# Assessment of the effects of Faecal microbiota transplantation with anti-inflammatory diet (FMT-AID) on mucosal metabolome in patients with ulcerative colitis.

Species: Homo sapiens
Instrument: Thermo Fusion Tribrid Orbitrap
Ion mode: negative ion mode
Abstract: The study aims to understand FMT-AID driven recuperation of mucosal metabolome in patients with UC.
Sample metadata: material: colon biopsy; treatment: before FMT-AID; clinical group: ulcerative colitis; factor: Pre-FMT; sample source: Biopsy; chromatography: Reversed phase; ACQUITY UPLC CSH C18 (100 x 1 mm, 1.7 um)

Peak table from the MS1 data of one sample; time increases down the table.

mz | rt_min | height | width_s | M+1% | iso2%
243.135 | 7.24 | 3.6e4 | 9 | - | -
401.204 | 7.24 | 2.2e4 | 9 | - | -
228.960 | 7.24 | 1.7e4 | 122 | - | -
325.537 | 7.24 | 1.6e4 | 83 | - | -
193.014 | 7.24 | 1.5e4 | 43 | - | -
257.103 | 7.24 | 1.2e4 | 9 | - | -
116.931 | 7.24 | 7.9e3 | 14 | - | -
173.118 | 7.24 | 6.9e3 | 51 | - | -
241.108 | 7.24 | 5.9e3 | 7 | - | -
735.380 | 7.27 | 5.0e4 | 7 | 83 | -
239.093 | 7.27 | 3.4e4 | 9 | - | -
293.114 | 7.27 | 2.3e4 | 11 | - | -
528.229 | 7.27 | 1.8e4 | 7 | - | -
406.136 | 7.27 | 1.4e4 | 199 | - | -
153.003 | 7.27 | 7.2e3 | 21 | - | -
194.990 | 7.27 | 6.6e3 | 25 | - | -
176.035 | 7.27 | 5.2e3 | 14 | - | -
495.210 | 7.30 | 8.8e4 | 9 | 25 | -
199.059 | 7.30 | 7.3e4 | 11 | - | -
486.221 | 7.30 | 3.6e4 | 9 | - | -
216.049 | 7.30 | 2.0e4 | 12 | - | -
261.029 | 7.30 | 1.5e4 | 11 | - | -
113.061 | 7.30 | 9.0e3 | 60 | - | -
306.062 | 7.30 | 7.2e3 | 16 | - | -
746.338 | 7.33 | 6.6e4 | 12 | 39 | -
91.013 | 7.33 | 4.6e4 | 27 | - | -
328.224 | 7.33 | 1.3e4 | 7 | - | -
85.066 | 7.33 | 9.8e3 | 9 | - | -
429.236 | 7.33 | 8.0e3 | 9 | - | -
311.935 | 7.33 | 6.7e3 | 48 | - | -
175.078 | 7.33 | 6.4e3 | 34 | - | -
174.981 | 7.33 | 6.3e3 | 30 | - | -
744.390 | 7.36 | 3.8e4 | 11 | 42 | -
390.171 | 7.36 | 1.4e4 | 7 | - | -
448.146 | 7.36 | 7.8e3 | 41 | - | -
202.961 | 7.36 | 7.2e3 | 9 | - | -
277.156 | 7.39 | 2.7e4 | 11 | - | -
659.305 | 7.39 | 2.2e4 | 12 | - | -
306.938 | 7.39 | 1.4e4 | 172 | - | -
138.980 | 7.39 | 8.3e3 | 89 | - | -
121.944 | 7.39 | 6.5e3 | 18 | - | -
90.908 | 7.39 | 6.3e3 | 34 | - | -
391.199 | 7.42 | 4.1e4 | 9 | - | -
321.095 | 7.42 | 2.8e4 | 9 | - | -
203.093 | 7.42 | 2.2e4 | 9 | - | -
181.992 | 7.42 | 2.1e4 | 69 | - | -
280.938 | 7.42 | 2.1e4 | 92 | - | -
230.103 | 7.42 | 2.1e4 | 11 | - | -
436.173 | 7.42 | 1.8e4 | 9 | - | -
506.189 | 7.42 | 1.7e4 | 12 | - | -
514.289 | 7.42 | 1.4e4 | 7 | - | -
116.931 | 7.42 | 1.2e4 | 43 | - | -
109.029 | 7.42 | 9.1e3 | 140 | - | -
130.929 | 7.42 | 9.1e3 | 122 | - | -
330.921 | 7.42 | 7.7e3 | 19 | - | -
446.564 | 7.42 | 7.5e3 | 21 | - | -
196.062 | 7.42 | 7.3e3 | 35 | - | -
299.104 | 7.45 | 1.0e5 | 9 | - | -
845.887 | 7.45 | 8.2e4 | 7 | 75 | -
659.363 | 7.45 | 7.0e4 | 7 | 33 | -
445.213 | 7.45 | 3.1e4 | 9 | - | -
90.994 | 7.45 | 2.9e4 | 16 | - | -
889.403 | 7.45 | 2.4e4 | 7 | - | -
326.904 | 7.45 | 7.8e3 | 14 | - | -
187.942 | 7.45 | 7.1e3 | 39 | - | -
172.098 | 7.47 | 6.6e4 | 11 | - | -
91.013 | 7.47 | 4.3e4 | 19 | - | -
463.220 | 7.47 | 2.3e4 | 7 | - | -
324.529 | 7.47 | 1.4e4 | 199 | - | -
324.013 | 7.47 | 1.1e4 | 32 | - | -
219.041 | 7.47 | 1.1e4 | 27 | - | -
155.035 | 7.47 | 7.9e3 | 82 | - | -
225.017 | 7.47 | 7.5e3 | 46 | - | -
199.001 | 7.47 | 6.1e3 | 19 | - | -
233.043 | 7.50 | 9.8e4 | 9 | 11 | -
121.066 | 7.50 | 3.1e4 | 7 | - | -
192.067 | 7.50 | 2.9e4 | 11 | - | -
301.031 | 7.50 | 1.7e4 | 7 | - | -
725.432 | 7.50 | 1.3e4 | 7 | - | -
545.294 | 7.50 | 1.2e4 | 9 | - | -
248.900 | 7.50 | 7.8e3 | 32 | - | -
237.062 | 7.50 | 6.6e3 | 16 | - | -
290.161 | 7.53 | 1.0e5 | 9 | - | -
473.226 | 7.53 | 5.0e4 | 7 | - | -
152.978 | 7.53 | 3.4e4 | 295 | - | -
357.215 | 7.53 | 1.8e4 | 21 | - | -
458.262 | 7.53 | 1.6e4 | 9 | - | -
275.104 | 7.53 | 1.5e4 | 9 | - | -
558.294 | 7.53 | 1.1e4 | 9 | - | -
248.073 | 7.53 | 6.6e3 | 16 | - | -
137.036 | 7.53 | 5.8e3 | 19 | - | -
300.193 | 7.56 | 8.3e4 | 9 | - | -
330.204 | 7.56 | 4.5e4 | 9 | - | -
319.096 | 7.56 | 4.2e4 | 18 | - | -
340.224 | 7.56 | 3.4e4 | 9 | - | -
314.209 | 7.56 | 2.9e4 | 12 | - | -
346.115 | 7.56 | 1.3e4 | 9 | - | -
286.970 | 7.56 | 6.3e3 | 11 | - | -
247.119 | 7.59 | 4.5e4 | 7 | - | -
209.046 | 7.59 | 2.8e4 | 11 | - | -
